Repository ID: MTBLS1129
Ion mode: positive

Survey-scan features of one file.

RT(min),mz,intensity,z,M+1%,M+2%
8.15,537.339,4.0e4,-,-,-
8.16,581.366,3.2e4,1,29,-
8.20,196.171,2.3e5,-,-,-
8.21,701.556,3.4e4,-,-,-
8.22,310.309,3.3e4,-,-,-
8.23,284.295,4.8e4,1,18,-
8.23,473.299,6.8e4,1,20,4
8.23,451.317,3.2e4,1,21,3
8.48,567.380,3.1e4,1,26,7
8.52,605.436,3.6e4,1,30,-
8.52,561.412,4.1e4,1,28,6
8.53,517.385,3.3e4,1,27,5
8.59,413.266,6.7e5,1,19,2
8.59,413.474,3.1e4,1,6,-
8.60,391.285,7.9e4,1,21,8
8.75,338.342,3.8e5,1,18,2
9.00,279.094,4.8e4,1,11,-
9.17,758.567,3.2e4,-,-,-
9.56,553.391,5.9e4,1,26,7
10.00,304.302,5.3e4,-,-,-
10.00,279.096,4.3e4,1,15,-
10.21,429.373,1.3e5,1,41,8
10.52,124.088,3.5e5,-,-,-
10.58,144.983,1.8e6,1,3,46
10.58,103.956,1.2e6,1,1,40
10.58,493.312,8.1e4,1,22,-
10.58,537.339,8.0e4,1,26,-
10.58,581.367,7.2e4,1,26,-
10.58,449.286,6.5e4,1,22,-
10.58,413.266,5.0e4,1,20,-
10.58,625.390,4.8e4,1,29,-
10.58,405.260,4.7e4,1,20,-
10.58,147.103,3.8e4,-,-,-
10.58,118.122,3.2e4,-,-,-
10.59,804.549,5.4e5,1,35,-
10.59,848.540,3.1e5,1,35,-
10.59,850.552,2.8e5,1,33,12
10.59,828.549,2.0e5,1,35,-
10.59,778.537,1.3e5,-,-,-
10.59,247.167,1.1e5,-,-,-
10.59,872.539,9.9e4,-,-,-
10.59,822.530,9.8e4,1,29,-
10.59,874.552,9.7e4,-,-,-
10.59,802.536,7.5e4,1,31,-
10.59,230.141,6.5e4,-,-,-
10.59,349.181,6.3e4,1,12,-
10.59,854.562,5.6e4,1,31,30
10.59,877.575,4.1e4,-,-,-
10.59,261.130,4.0e4,-,-,-
10.59,896.538,3.7e4,1,35,-
10.59,305.157,3.6e4,1,11,-
10.59,753.521,3.4e4,-,-,-
10.60,782.565,2.1e6,1,33,-
10.60,780.551,2.0e6,1,33,-
10.60,806.564,8.9e5,1,38,-
10.60,808.581,7.4e5,1,34,-
10.60,725.554,6.2e5,1,33,-
10.60,832.578,3.5e5,1,40,21
10.60,754.537,3.1e5,1,33,-
10.60,768.580,1.8e5,1,26,-
10.60,830.560,8.3e4,1,29,-
10.60,766.568,6.8e4,-,-,-
10.60,782.851,6.0e4,-,-,-
10.60,780.835,5.7e4,-,-,-
10.60,816.582,3.6e4,1,30,-
10.60,728.523,3.3e4,-,-,-
10.60,810.596,8.9e5,1,32,11
10.60,214.918,3.2e5,-,-,-
10.60,756.551,1.7e5,1,33,-
10.60,836.611,6.5e4,1,37,18
10.60,239.966,5.9e4,-,-,-
10.60,344.873,4.8e4,-,-,-
10.60,792.568,4.3e4,1,34,-
10.60,760.863,4.3e4,-,-,-
10.60,232.927,4.0e4,-,-,-
10.60,742.558,3.7e4,-,-,-
10.60,764.547,3.3e4,1,53,-
10.60,198.939,3.1e4,-,-,-
10.61,758.567,3.4e6,1,34,-
10.61,760.583,2.0e6,1,32,7
10.61,784.581,1.4e6,1,33,-
10.61,786.599,1.0e6,1,29,-
10.61,703.573,1.0e6,1,32,8
10.61,788.613,7.4e5,1,34,-
10.61,732.554,5.7e5,1,31,13
10.61,746.594,3.0e5,1,39,10
10.61,398.762,2.5e5,2,40,-
10.61,478.329,2.3e5,1,21,-
10.61,371.264,2.1e5,2,40,-
10.61,399.768,1.6e5,2,37,-
10.61,813.682,1.2e5,-,-,-
10.61,772.613,1.1e5,1,40,82
10.61,730.538,1.1e5,1,26,-
10.61,411.770,1.0e5,2,42,-
10.61,758.849,1.0e5,-,-,-
10.61,504.344,9.7e4,1,27,-
10.61,412.776,8.3e4,2,44,-
10.61,814.638,7.7e4,1,36,-
10.61,724.521,7.1e4,-,-,-
10.61,750.540,7.0e4,1,43,-
